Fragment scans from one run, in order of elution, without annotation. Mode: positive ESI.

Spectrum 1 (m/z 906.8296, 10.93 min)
M/Z | I(rel) %
158.981 | 21.9
175.030 | 14.6
200.957 | 12.3
216.920 | 14.8
226.952 | 40.3
234.900 | 12.3
262.115 | 17.7
270.991 | 12.9
294.939 | 22.4
362.932 | 42.0
366.914 | 13.2
392.336 | 15.4
430.919 | 100.0
431.918 | 12.3
498.911 | 44.3
537.934 | 14.8
540.902 | 13.2
541.958 | 16.2
547.210 | 19.0
566.890 | 20.2
570.853 | 13.4
595.867 | 15.1
634.883 | 17.4
647.573 | 16.2
649.595 | 12.3
656.741 | 17.1
656.859 | 14.8
702.870 | 23.3
705.827 | 15.4
742.271 | 14.3
768.603 | 14.3
770.983 | 14.0
773.528 | 12.6
836.637 | 22.7
837.706 | 13.4
880.625 | 15.4

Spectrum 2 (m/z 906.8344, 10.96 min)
M/Z | I(rel) %
136.117 | 15.6
158.962 | 12.2
226.955 | 44.2
265.963 | 15.6
286.932 | 12.0
288.001 | 13.2
295.941 | 13.2
297.040 | 12.0
323.964 | 14.0
352.896 | 14.6
362.932 | 43.6
363.943 | 13.2
404.907 | 12.0
430.920 | 100.0
431.922 | 13.8
437.187 | 15.1
448.271 | 12.0
498.904 | 34.5
499.900 | 20.3
503.895 | 15.3
566.893 | 15.1
567.898 | 13.5
568.901 | 15.1
574.822 | 14.0
613.760 | 13.0
618.775 | 16.9
647.555 | 21.0
678.798 | 13.0
698.765 | 13.0
706.774 | 13.8
711.831 | 13.2
725.387 | 13.0
770.521 | 15.3
784.570 | 13.2
797.601 | 12.5
836.600 | 14.3

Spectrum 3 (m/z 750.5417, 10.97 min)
M/Z | I(rel) %
109.104 | 40.8
111.123 | 32.9
120.968 | 61.2
122.952 | 32.9
129.989 | 38.2
133.099 | 34.9
135.003 | 100.0
164.010 | 72.4
197.080 | 38.2
216.921 | 32.2
226.951 | 56.6
229.197 | 38.8
243.950 | 31.6
263.131 | 36.8
270.978 | 75.6
289.286 | 42.8
305.308 | 48.0
337.284 | 43.4
338.280 | 31.6
345.277 | 40.8
371.361 | 32.2
394.914 | 32.9
414.288 | 38.2
415.196 | 36.2
455.000 | 30.9
511.914 | 50.0
570.502 | 32.2
582.885 | 36.2
694.526 | 38.2
707.502 | 79.0
708.496 | 50.6
709.387 | 59.2
746.516 | 35.5
747.522 | 52.6
748.530 | 51.3
750.543 | 90.8

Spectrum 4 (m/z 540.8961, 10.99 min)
M/Z | I(rel) %
97.103 | 15.5
121.101 | 12.5
123.043 | 15.0
124.085 | 15.7
129.986 | 13.2
132.987 | 14.7
135.006 | 15.7
158.963 | 18.8
197.977 | 13.0
200.954 | 96.5
202.993 | 13.7
226.953 | 13.5
244.989 | 12.7
251.088 | 16.0
252.267 | 14.2
254.290 | 13.7
264.168 | 11.5
264.270 | 100.0
265.272 | 26.2
270.291 | 10.7
272.277 | 28.0
282.285 | 21.0
282.322 | 10.5
301.220 | 11.2
312.874 | 13.5
365.219 | 10.7
377.225 | 11.5
381.321 | 13.5
415.289 | 13.7
422.859 | 12.0
441.208 | 10.2
494.778 | 10.2
522.396 | 14.7
537.570 | 10.5
538.578 | 25.0
538.617 | 25.0

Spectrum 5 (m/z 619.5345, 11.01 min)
M/Z | I(rel) %
135.005 | 15.6
158.969 | 20.9
163.001 | 20.9
190.945 | 17.2
200.940 | 13.5
223.098 | 20.9
226.951 | 54.5
240.921 | 25.0
265.960 | 19.7
270.982 | 19.3
273.181 | 24.2
277.050 | 16.4
277.961 | 20.1
295.764 | 21.7
333.174 | 20.9
336.923 | 18.0
347.221 | 20.1
361.271 | 15.2
362.937 | 19.7
380.875 | 15.2
439.908 | 18.0
464.765 | 13.9
467.807 | 21.7
488.877 | 13.9
489.436 | 18.0
515.229 | 14.3
538.571 | 19.7
540.004 | 13.9
543.427 | 15.2
575.366 | 16.8
580.758 | 15.6
586.754 | 18.8
616.455 | 18.8
617.433 | 19.7
617.508 | 17.6
619.533 | 100.0

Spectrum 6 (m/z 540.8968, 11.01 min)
M/Z | I(rel) %
121.101 | 13.8
129.987 | 13.1
135.008 | 26.2
135.118 | 12.6
136.006 | 16.7
158.965 | 26.9
197.972 | 8.3
200.953 | 100.0
217.119 | 13.6
224.107 | 13.6
226.953 | 35.5
251.915 | 11.9
252.271 | 21.7
254.287 | 10.0
256.274 | 9.0
264.272 | 30.2
265.211 | 11.9
265.264 | 22.6
265.290 | 17.4
268.087 | 10.2
270.988 | 11.2
282.280 | 22.4
282.322 | 8.8
283.283 | 10.2
296.339 | 12.6
309.875 | 9.5
336.999 | 10.5
340.112 | 12.6
404.911 | 9.8
406.330 | 10.5
492.563 | 10.0
521.591 | 8.8
538.318 | 15.0
538.405 | 8.8
538.600 | 22.6
538.705 | 10.0

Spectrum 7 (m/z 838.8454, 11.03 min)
M/Z | I(rel) %
158.967 | 28.1
174.941 | 15.2
175.117 | 14.0
184.081 | 20.6
208.000 | 12.5
211.091 | 17.3
226.952 | 99.4
253.025 | 15.2
265.966 | 25.1
267.087 | 16.7
277.182 | 17.6
294.133 | 12.8
294.939 | 14.0
362.929 | 60.0
363.925 | 17.0
405.909 | 15.2
413.272 | 13.1
420.880 | 14.3
430.919 | 100.0
431.925 | 14.0
434.880 | 17.3
440.973 | 16.4
489.111 | 18.8
498.896 | 23.0
566.882 | 26.0
569.870 | 13.4
589.849 | 18.5
658.967 | 17.6
674.791 | 20.0
679.363 | 15.2
771.508 | 22.7
772.265 | 21.2
772.521 | 24.2
783.539 | 13.1
812.587 | 14.6
836.608 | 14.9

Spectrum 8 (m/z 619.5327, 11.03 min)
M/Z | I(rel) %
107.971 | 7.8
135.005 | 18.9
139.143 | 9.7
178.055 | 10.2
210.978 | 7.1
225.085 | 6.3
226.953 | 12.6
240.968 | 8.2
265.964 | 8.8
270.284 | 8.7
294.946 | 9.0
297.131 | 7.0
300.909 | 9.5
308.902 | 7.8
309.234 | 7.0
321.244 | 6.3
329.284 | 8.0
353.955 | 11.6
366.901 | 9.7
367.913 | 8.2
368.876 | 8.2
381.162 | 6.1
422.895 | 13.3
472.911 | 7.7
515.505 | 7.5
540.004 | 9.4
553.396 | 6.3
557.514 | 7.8
561.789 | 8.3
566.644 | 9.4
588.588 | 7.0
605.388 | 7.0
609.867 | 6.3
617.330 | 9.9
617.464 | 6.3
619.532 | 100.0

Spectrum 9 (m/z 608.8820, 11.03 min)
M/Z | I(rel) %
105.067 | 8.9
129.986 | 9.5
132.987 | 9.3
135.003 | 15.5
158.966 | 7.1
172.117 | 10.3
200.953 | 100.0
207.094 | 6.9
208.942 | 6.3
226.954 | 11.4
230.936 | 8.1
243.943 | 10.9
249.206 | 7.1
255.119 | 8.1
255.290 | 9.8
265.964 | 11.4
269.003 | 10.0
270.976 | 14.0
282.313 | 37.7
283.309 | 8.7
299.065 | 6.1
311.250 | 10.6
336.927 | 6.3
336.979 | 6.0
337.829 | 6.1
355.068 | 9.3
356.071 | 6.6
385.182 | 7.1
446.865 | 7.6
466.865 | 7.2
472.912 | 8.5
478.526 | 6.1
521.577 | 7.1
606.544 | 6.6
606.612 | 6.9
607.338 | 7.4

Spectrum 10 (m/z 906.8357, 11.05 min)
M/Z | I(rel) %
107.965 | 17.3
226.953 | 88.6
242.925 | 16.6
243.946 | 19.2
269.062 | 15.5
283.024 | 30.6
284.923 | 15.9
287.002 | 21.4
294.935 | 15.5
310.941 | 23.6
338.931 | 22.1
362.930 | 55.7
363.926 | 19.2
365.942 | 16.6
384.273 | 17.3
420.901 | 18.8
430.918 | 100.0
432.936 | 20.7
498.910 | 57.9
499.904 | 18.8
557.895 | 18.1
566.901 | 24.0
567.907 | 17.3
614.811 | 23.6
635.902 | 20.3
676.964 | 20.3
706.763 | 25.5
710.265 | 17.0
768.575 | 16.6
768.752 | 17.7
770.530 | 22.1
772.517 | 27.7
815.534 | 17.7
841.604 | 16.2
855.803 | 16.6
874.523 | 17.3

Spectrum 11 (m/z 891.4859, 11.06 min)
M/Z | I(rel) %
150.134 | 10.8
219.056 | 11.2
226.953 | 100.0
227.018 | 11.0
227.960 | 10.2
235.987 | 7.8
294.942 | 74.5
295.953 | 9.6
342.999 | 8.3
352.903 | 7.8
362.933 | 7.8
483.957 | 8.5
494.557 | 8.5
525.361 | 10.4
530.886 | 10.2
582.899 | 7.8
594.391 | 10.8
599.467 | 7.8
619.535 | 19.7
620.519 | 10.6
621.893 | 8.1
622.886 | 8.5
638.871 | 14.2
647.588 | 9.1
704.892 | 8.3
751.343 | 8.3
755.774 | 9.1
769.602 | 8.7
781.807 | 8.5
788.281 | 13.0
806.591 | 8.9
821.621 | 7.9
826.477 | 9.3
831.543 | 9.5
857.446 | 11.9
862.465 | 8.7

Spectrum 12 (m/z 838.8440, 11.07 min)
M/Z | I(rel) %
121.103 | 17.5
135.100 | 19.6
146.981 | 16.3
158.961 | 15.0
174.941 | 14.1
184.075 | 15.6
226.951 | 100.0
235.086 | 12.3
243.950 | 17.5
244.052 | 15.6
294.946 | 24.8
308.979 | 15.0
362.936 | 82.8
363.920 | 18.1
364.942 | 16.3
379.908 | 12.3
405.925 | 16.0
412.233 | 14.7
430.918 | 81.3
431.913 | 15.6
472.905 | 13.5
495.584 | 15.6
498.910 | 84.7
499.921 | 14.7
525.256 | 16.6
619.526 | 17.2
620.553 | 13.5
634.911 | 27.0
650.879 | 13.8
728.628 | 19.0
754.981 | 12.9
770.618 | 13.5
771.499 | 14.7
772.487 | 13.8
775.559 | 13.8
836.591 | 15.0

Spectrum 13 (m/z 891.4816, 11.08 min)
M/Z | I(rel) %
90.976 | 7.7
135.005 | 7.7
150.977 | 6.4
158.965 | 23.3
159.969 | 9.4
160.954 | 7.0
200.960 | 14.2
226.953 | 100.0
227.150 | 7.0
227.258 | 6.8
227.963 | 7.3
249.127 | 7.1
265.003 | 6.7
276.940 | 9.9
294.940 | 42.1
295.943 | 8.8
299.148 | 7.3
368.035 | 6.2
494.558 | 7.7
522.291 | 7.0
570.883 | 6.4
576.847 | 6.5
611.928 | 6.8
619.515 | 14.1
620.555 | 9.7
621.903 | 6.5
655.278 | 6.4
671.424 | 8.0
754.527 | 6.2
755.566 | 7.9
756.567 | 8.0
757.553 | 7.1
820.640 | 6.7
822.591 | 6.2
823.568 | 6.4
889.643 | 6.8

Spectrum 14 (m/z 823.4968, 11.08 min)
M/Z | I(rel) %
158.966 | 66.6
164.014 | 17.2
184.075 | 13.3
195.004 | 13.8
198.961 | 11.1
200.962 | 15.1
218.920 | 11.7
226.953 | 100.0
227.956 | 9.5
270.975 | 13.8
271.982 | 11.5
294.283 | 11.1
305.174 | 10.2
362.933 | 10.6
404.917 | 12.4
430.905 | 12.2
434.899 | 9.3
439.216 | 9.3
481.011 | 10.6
484.938 | 9.9
502.895 | 12.0
521.162 | 9.9
574.889 | 10.6
583.553 | 9.7
620.544 | 9.7
621.545 | 12.6
622.896 | 10.6
623.894 | 11.3
753.601 | 15.3
754.319 | 10.6
756.540 | 10.4
763.942 | 9.7
770.878 | 12.4
821.531 | 9.9
821.581 | 11.5
821.747 | 11.7

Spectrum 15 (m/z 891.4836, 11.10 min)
M/Z | I(rel) %
90.978 | 5.8
158.968 | 19.0
159.967 | 6.0
175.953 | 5.2
200.974 | 7.0
226.953 | 100.0
228.960 | 4.9
270.985 | 4.9
290.170 | 4.7
291.236 | 4.8
294.942 | 29.5
362.926 | 4.9
366.910 | 6.3
430.915 | 5.9
436.896 | 5.4
457.431 | 6.0
472.918 | 6.3
495.575 | 6.1
497.163 | 6.2
512.932 | 4.6
549.185 | 4.7
550.937 | 4.6
619.542 | 6.7
620.521 | 4.8
620.555 | 4.9
624.864 | 6.6
627.524 | 4.6
647.553 | 4.5
663.834 | 6.1
668.817 | 4.8
709.830 | 4.5
755.566 | 4.5
759.153 | 4.8
805.766 | 4.8
825.550 | 5.2
861.734 | 4.5

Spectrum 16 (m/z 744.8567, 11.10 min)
M/Z | I(rel) %
184.078 | 48.1
192.030 | 49.1
200.955 | 52.8
226.955 | 85.2
265.961 | 75.0
270.975 | 54.6
271.910 | 59.3
334.964 | 54.6
336.930 | 76.9
338.927 | 42.6
338.964 | 95.4
363.943 | 44.4
389.243 | 41.7
401.954 | 44.4
404.924 | 41.7
406.968 | 45.4
430.920 | 44.4
445.394 | 52.8
469.926 | 49.1
469.979 | 39.8
472.908 | 100.0
473.914 | 55.6
474.334 | 52.8
496.941 | 40.7
498.890 | 54.6
514.791 | 47.2
540.904 | 61.1
542.926 | 49.1
544.950 | 44.4
598.303 | 61.1
605.255 | 44.4
611.012 | 44.4
739.796 | 43.5
741.596 | 41.7
742.521 | 43.5
742.590 | 67.6

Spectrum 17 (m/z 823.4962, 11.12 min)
M/Z | I(rel) %
158.965 | 79.5
164.006 | 13.4
176.043 | 13.6
200.954 | 11.8
226.955 | 100.0
228.957 | 14.6
242.928 | 11.5
310.001 | 10.6
333.141 | 11.1
353.098 | 12.7
396.906 | 12.7
420.876 | 12.2
439.137 | 12.2
465.241 | 12.0
495.565 | 12.7
504.892 | 12.2
508.857 | 11.3
509.279 | 12.2
514.913 | 15.1
526.301 | 12.2
553.878 | 17.2
570.876 | 13.4
576.885 | 16.0
619.532 | 35.8
620.527 | 13.2
638.562 | 12.5
684.633 | 10.6
686.869 | 11.3
692.865 | 10.4
697.509 | 15.5
734.010 | 12.2
751.469 | 12.2
752.555 | 11.5
756.543 | 14.4
757.564 | 12.0
819.529 | 19.5

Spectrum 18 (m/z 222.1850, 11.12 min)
M/Z | I(rel) %
108.065 | 31.8
109.108 | 34.4
145.091 | 34.4
176.030 | 100.0
178.034 | 33.1
180.087 | 37.6
182.085 | 33.8
209.121 | 38.2
220.117 | 26.8

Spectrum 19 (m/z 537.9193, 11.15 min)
M/Z | I(rel) %
129.991 | 34.7
135.010 | 41.8
140.138 | 36.2
141.981 | 48.2
149.046 | 41.1
158.967 | 63.8
192.922 | 36.9
197.975 | 29.8
200.954 | 100.0
226.954 | 41.1
235.128 | 32.6
250.175 | 27.7
251.126 | 34.7
264.990 | 39.7
265.964 | 40.4
268.292 | 41.8
270.052 | 27.0
282.295 | 43.3
282.318 | 27.7
305.216 | 28.4
311.289 | 26.2
316.259 | 21.3
336.937 | 34.7
368.906 | 34.0
378.900 | 19.2
398.875 | 34.7
408.898 | 32.6
416.328 | 22.0
419.371 | 34.7
475.392 | 21.3
493.578 | 31.2
494.163 | 19.2
495.279 | 25.5
516.780 | 31.9
535.311 | 24.8
536.334 | 24.1

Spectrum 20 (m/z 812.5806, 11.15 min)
M/Z | I(rel) %
129.988 | 7.4
135.016 | 8.6
135.100 | 8.0
146.982 | 9.6
150.128 | 100.0
163.042 | 11.1
184.074 | 29.9
207.997 | 13.9
216.914 | 8.0
226.950 | 19.9
265.960 | 7.6
266.015 | 8.5
270.980 | 14.7
362.935 | 9.9
371.157 | 8.8
401.940 | 9.3
404.911 | 16.2
404.946 | 8.8
430.934 | 7.3
469.945 | 11.4
470.821 | 7.9
472.916 | 11.3
474.937 | 7.1
476.204 | 7.1
566.890 | 7.1
614.860 | 9.1
625.526 | 7.1
628.535 | 18.7
633.786 | 10.0
676.379 | 8.5
724.845 | 10.3
746.496 | 8.8
752.542 | 10.0
756.507 | 7.6
809.731 | 8.6
810.590 | 8.3

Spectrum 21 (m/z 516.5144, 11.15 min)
M/Z | I(rel) %
106.952 | 52.7
107.968 | 49.1
128.953 | 58.2
135.009 | 52.7
137.061 | 40.0
150.137 | 42.7
158.966 | 100.0
174.933 | 35.4
180.079 | 50.9
197.975 | 61.8
200.962 | 50.9
209.075 | 47.3
210.086 | 39.1
226.949 | 34.5
230.930 | 28.2
232.927 | 37.3
242.975 | 58.2
243.946 | 50.0
244.980 | 100.0
256.118 | 31.8
273.017 | 48.2
303.071 | 47.3
312.860 | 26.4
316.227 | 33.6
319.150 | 29.1
345.155 | 32.7
381.294 | 51.8
382.305 | 27.3
389.232 | 30.9
420.860 | 46.4
422.850 | 44.6
429.358 | 50.9
432.253 | 42.7
473.355 | 36.4
473.502 | 25.5
501.481 | 30.0

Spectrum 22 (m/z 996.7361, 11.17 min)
M/Z | I(rel) %
158.969 | 25.2
226.954 | 80.3
242.944 | 43.5
265.967 | 56.4
270.972 | 33.3
330.980 | 34.7
352.911 | 43.5
362.945 | 70.8
399.229 | 36.7
403.143 | 27.9
430.918 | 27.9
539.288 | 27.2
540.911 | 25.2
566.881 | 27.2
583.885 | 29.2
604.844 | 33.3
619.529 | 26.5
633.295 | 36.1
661.913 | 34.7
686.452 | 27.9
736.789 | 32.6
758.736 | 29.9
762.837 | 30.6
772.409 | 38.1
776.851 | 29.2
793.738 | 40.8
804.828 | 43.5
807.416 | 37.4
834.276 | 29.9
839.816 | 32.6
849.794 | 25.2
860.630 | 28.6
918.532 | 32.0
992.678 | 27.9
992.741 | 29.2
996.742 | 100.0

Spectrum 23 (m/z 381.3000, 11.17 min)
M/Z | I(rel) %
107.965 | 100.0
135.079 | 38.3
176.064 | 40.9
235.125 | 46.9
340.350 | 33.9

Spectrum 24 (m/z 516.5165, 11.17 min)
M/Z | I(rel) %
106.952 | 47.4
135.010 | 84.2
136.010 | 35.1
140.959 | 42.1
158.966 | 100.0
174.938 | 24.6
175.041 | 45.6
197.977 | 43.8
200.951 | 41.2
226.950 | 54.4
231.099 | 52.6
232.187 | 37.7
242.932 | 43.0
243.951 | 68.4
245.285 | 23.7
247.024 | 13.2
262.260 | 21.9
311.124 | 56.2
335.182 | 43.8
336.937 | 29.0
371.173 | 40.4
381.297 | 52.6
476.382 | 43.8
491.830 | 25.4
500.505 | 8.8
509.239 | 28.1
511.315 | 10.5
513.162 | 24.6
514.403 | 16.7
514.529 | 21.1
514.791 | 21.9
516.510 | 60.5

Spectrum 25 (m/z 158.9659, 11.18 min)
M/Z | I(rel) %
106.071 | 37.6
118.074 | 34.0
130.069 | 49.6
131.065 | 28.4
132.050 | 21.3
144.084 | 33.3
145.075 | 65.2
145.928 | 18.4
146.085 | 100.0
146.102 | 41.8
157.202 | 16.3

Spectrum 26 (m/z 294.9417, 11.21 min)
M/Z | I(rel) %
90.980 | 32.2
158.972 | 100.0
161.028 | 60.7
167.146 | 51.8
210.126 | 37.5
231.084 | 44.7
250.143 | 52.7
255.109 | 52.7
293.144 | 42.0

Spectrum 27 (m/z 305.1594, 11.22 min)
M/Z | I(rel) %
91.057 | 46.4
212.239 | 46.4
275.158 | 22.0
290.184 | 24.9
292.164 | 29.2
305.162 | 100.0

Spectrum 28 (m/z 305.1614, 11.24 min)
M/Z | I(rel) %
91.058 | 60.5
173.119 | 46.5
205.793 | 5.3
212.241 | 42.1
212.783 | 46.5
305.158 | 100.0

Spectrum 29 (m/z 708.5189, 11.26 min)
M/Z | I(rel) %
120.987 | 17.3
129.989 | 20.5
150.977 | 12.7
158.969 | 19.0
175.007 | 12.4
184.071 | 49.6
226.950 | 14.1
228.953 | 14.1
232.900 | 15.3
243.946 | 17.3
279.267 | 13.5
285.114 | 14.1
301.217 | 13.5
313.272 | 19.3
327.902 | 17.6
352.918 | 15.3
362.930 | 13.3
406.226 | 16.1
430.931 | 15.6
437.191 | 14.1
439.157 | 14.7
445.230 | 14.4
446.924 | 14.1
495.276 | 27.4
496.298 | 16.1
540.902 | 16.4
551.335 | 56.8
552.329 | 22.2
582.909 | 13.5
607.394 | 100.0
608.396 | 64.8
609.404 | 13.3
663.460 | 64.0
664.466 | 42.7
667.242 | 12.7
705.637 | 12.7

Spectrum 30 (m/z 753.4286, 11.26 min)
M/Z | I(rel) %
120.970 | 12.6
129.991 | 11.2
133.111 | 14.6
135.005 | 22.2
158.962 | 32.3
164.008 | 23.4
176.156 | 12.6
184.076 | 25.7
226.951 | 30.7
289.289 | 10.8
307.299 | 12.8
326.908 | 11.8
336.937 | 11.6
339.305 | 11.0
360.337 | 10.4
362.936 | 10.8
363.296 | 16.4
424.280 | 11.0
437.903 | 11.4
613.569 | 11.0
619.538 | 71.7
620.534 | 20.0
670.471 | 15.8
681.757 | 13.2
684.024 | 12.8
685.442 | 100.0
686.444 | 73.7
687.450 | 27.9
708.523 | 12.2
709.512 | 14.0
710.381 | 16.6
711.390 | 15.0
712.367 | 12.4
712.386 | 12.0
750.548 | 31.9
751.550 | 13.2

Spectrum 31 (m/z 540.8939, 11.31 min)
M/Z | I(rel) %
129.986 | 16.1
132.989 | 16.1
135.003 | 29.3
144.930 | 13.7
158.965 | 13.5
173.124 | 11.9
197.974 | 11.9
200.952 | 100.0
202.959 | 26.7
202.996 | 18.2
223.089 | 15.8
227.957 | 14.0
231.929 | 11.1
254.899 | 15.8
265.957 | 12.7
270.032 | 18.2
271.014 | 14.2
275.016 | 14.8
286.036 | 12.7
309.150 | 13.2
336.924 | 13.5
336.955 | 13.2
344.881 | 16.4
370.897 | 19.0
411.219 | 15.6
430.786 | 16.6
439.245 | 12.4
476.304 | 12.4
488.851 | 11.6
494.539 | 13.5
495.544 | 12.1
520.587 | 12.4
522.596 | 13.5
537.630 | 11.3
538.341 | 17.9
538.602 | 31.7

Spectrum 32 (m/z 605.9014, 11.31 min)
M/Z | I(rel) %
90.978 | 17.1
129.991 | 25.2
132.991 | 16.8
135.003 | 19.1
158.966 | 26.2
160.836 | 14.1
197.976 | 29.5
200.954 | 100.0
219.062 | 16.8
226.954 | 66.1
265.968 | 58.1
266.980 | 13.8
268.938 | 21.5
282.322 | 62.1
285.185 | 13.1
286.955 | 15.8
298.976 | 15.4
305.094 | 19.8
328.158 | 19.8
329.248 | 15.8
333.952 | 13.8
336.922 | 39.6
365.322 | 12.8
395.242 | 17.8
423.120 | 15.4
434.897 | 13.4
436.484 | 13.1
482.518 | 16.1
520.581 | 26.9
526.950 | 14.1
534.846 | 15.8
549.055 | 18.5
549.228 | 15.1
563.387 | 15.1
603.406 | 13.8
603.450 | 16.4

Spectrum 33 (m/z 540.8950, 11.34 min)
M/Z | I(rel) %
129.990 | 11.2
130.161 | 18.6
135.005 | 38.2
150.129 | 14.8
158.963 | 15.1
197.973 | 15.4
200.951 | 100.0
203.064 | 6.8
219.106 | 17.2
226.955 | 13.9
237.150 | 10.1
254.283 | 19.2
265.972 | 14.2
267.022 | 9.8
268.967 | 14.2
270.991 | 14.2
286.895 | 14.8
287.316 | 10.9
295.096 | 15.1
297.131 | 11.5
298.921 | 16.6
338.371 | 16.9
419.836 | 12.4
421.852 | 21.3
434.814 | 10.9
463.478 | 7.7
494.526 | 11.5
506.852 | 13.0
520.596 | 10.1
537.630 | 13.3
537.990 | 12.7
538.313 | 8.9
538.502 | 10.7
538.592 | 27.2
538.668 | 16.6
539.320 | 15.7

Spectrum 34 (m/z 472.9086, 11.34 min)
M/Z | I(rel) %
116.054 | 30.0
118.050 | 26.1
129.987 | 25.6
135.006 | 27.5
158.969 | 26.6
200.920 | 17.4
200.954 | 100.0
204.809 | 13.0
268.961 | 24.2
270.972 | 14.5
313.131 | 22.7
336.243 | 15.5
339.145 | 20.3
362.861 | 25.1
420.839 | 18.8
421.889 | 27.5
447.302 | 15.0
470.381 | 17.9
471.353 | 29.5

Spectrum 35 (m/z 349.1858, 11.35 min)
M/Z | I(rel) %
129.993 | 36.7
131.091 | 34.9
150.991 | 28.9
151.072 | 24.7
221.131 | 35.5
235.134 | 29.5
291.161 | 20.5
291.195 | 27.7
303.151 | 30.7
334.097 | 21.1
346.936 | 10.2
349.188 | 100.0

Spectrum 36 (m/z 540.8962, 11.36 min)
M/Z | I(rel) %
123.113 | 11.9
129.990 | 11.5
132.989 | 11.5
135.007 | 43.0
158.967 | 14.8
172.042 | 10.3
185.192 | 7.2
200.952 | 100.0
201.962 | 12.9
202.990 | 11.0
223.104 | 11.0
226.955 | 7.6
247.049 | 14.1
261.957 | 9.1
265.962 | 11.5
266.967 | 9.8
270.980 | 35.6
274.940 | 13.4
277.229 | 8.8
295.100 | 12.9
295.151 | 14.6
308.301 | 11.5
312.885 | 7.2
336.937 | 10.7
350.246 | 13.6
362.831 | 12.2
385.417 | 8.8
394.890 | 9.5
417.266 | 13.6
442.132 | 13.1
450.870 | 9.5
466.874 | 6.9
482.159 | 9.5
522.523 | 11.2
538.581 | 13.6
539.320 | 13.4

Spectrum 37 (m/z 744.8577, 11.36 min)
M/Z | I(rel) %
104.102 | 18.1
135.003 | 44.7
150.131 | 18.1
158.965 | 48.3
164.011 | 39.5
184.074 | 49.8
200.955 | 100.0
223.098 | 18.8
226.954 | 71.6
227.024 | 21.4
227.954 | 22.5
229.016 | 20.7
266.972 | 36.9
270.984 | 46.9
315.011 | 17.7
324.197 | 18.1
328.169 | 26.6
333.952 | 21.4
336.932 | 69.7
338.968 | 46.9
362.941 | 24.7
366.906 | 20.3
380.036 | 17.7
393.046 | 19.6
404.917 | 32.1
430.923 | 17.7
496.054 | 24.4
502.431 | 19.9
514.895 | 20.3
544.871 | 25.5
676.596 | 19.6
685.435 | 18.8
706.501 | 18.1
742.553 | 21.0
742.770 | 19.6
742.814 | 18.1

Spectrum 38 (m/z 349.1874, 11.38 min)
M/Z | I(rel) %
232.059 | 16.8
235.128 | 15.4
349.189 | 100.0

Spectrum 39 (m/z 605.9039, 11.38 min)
M/Z | I(rel) %
129.993 | 14.7
158.966 | 23.8
197.088 | 11.6
197.977 | 18.6
200.953 | 100.0
216.920 | 14.4
226.953 | 37.9
249.162 | 14.1
253.101 | 14.4
265.003 | 15.8
265.104 | 20.8
265.967 | 83.1
268.935 | 12.7
273.040 | 8.9
282.329 | 15.5
336.933 | 18.8
337.109 | 10.2
349.201 | 15.0
366.906 | 18.8
367.898 | 11.1
429.370 | 14.7
433.363 | 9.7
446.890 | 13.0
474.885 | 10.8
480.819 | 11.9
502.814 | 11.1
520.587 | 11.9
522.605 | 8.9
537.399 | 12.2
544.806 | 13.3
550.567 | 9.1
556.853 | 14.7
563.399 | 14.4
570.883 | 10.5
601.008 | 13.0
603.416 | 11.1

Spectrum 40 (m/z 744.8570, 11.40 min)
M/Z | I(rel) %
135.003 | 17.2
146.980 | 19.9
150.125 | 15.5
158.965 | 49.2
184.069 | 29.0
185.078 | 22.9
200.956 | 100.0
226.956 | 42.4
242.045 | 18.2
270.981 | 59.9
276.947 | 22.9
312.913 | 21.2
316.227 | 20.2
332.187 | 15.5
333.945 | 17.5
334.935 | 15.5
336.931 | 39.7
401.932 | 21.2
404.911 | 17.5
406.944 | 15.5
430.912 | 16.2
430.938 | 19.2
472.905 | 27.6
497.247 | 17.2
501.329 | 15.1
540.897 | 14.8
585.560 | 17.8
599.862 | 15.1
625.815 | 15.1
651.900 | 16.5
679.597 | 16.2
683.462 | 18.9
684.487 | 15.1
705.491 | 17.5
706.473 | 16.2
744.848 | 18.2

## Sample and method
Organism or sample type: Homo sapiens
MS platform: maXis
Study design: Longitudinal sputum samples from cystic fibrosis patients were profiled by untargeted LC-MS/MS to see how the sputum metabolome changes through pulmonary exacerbation, treatment and stable periods. The design also examines patient-to-patient variation, including one patient followed over several exacerbations.
Sample: clinical group: cystic fibrosis; material: sputum; extract: ethyl acetate then methanol; method: Bruker maXis qTOF, positive mode, LC-MS/MS
Data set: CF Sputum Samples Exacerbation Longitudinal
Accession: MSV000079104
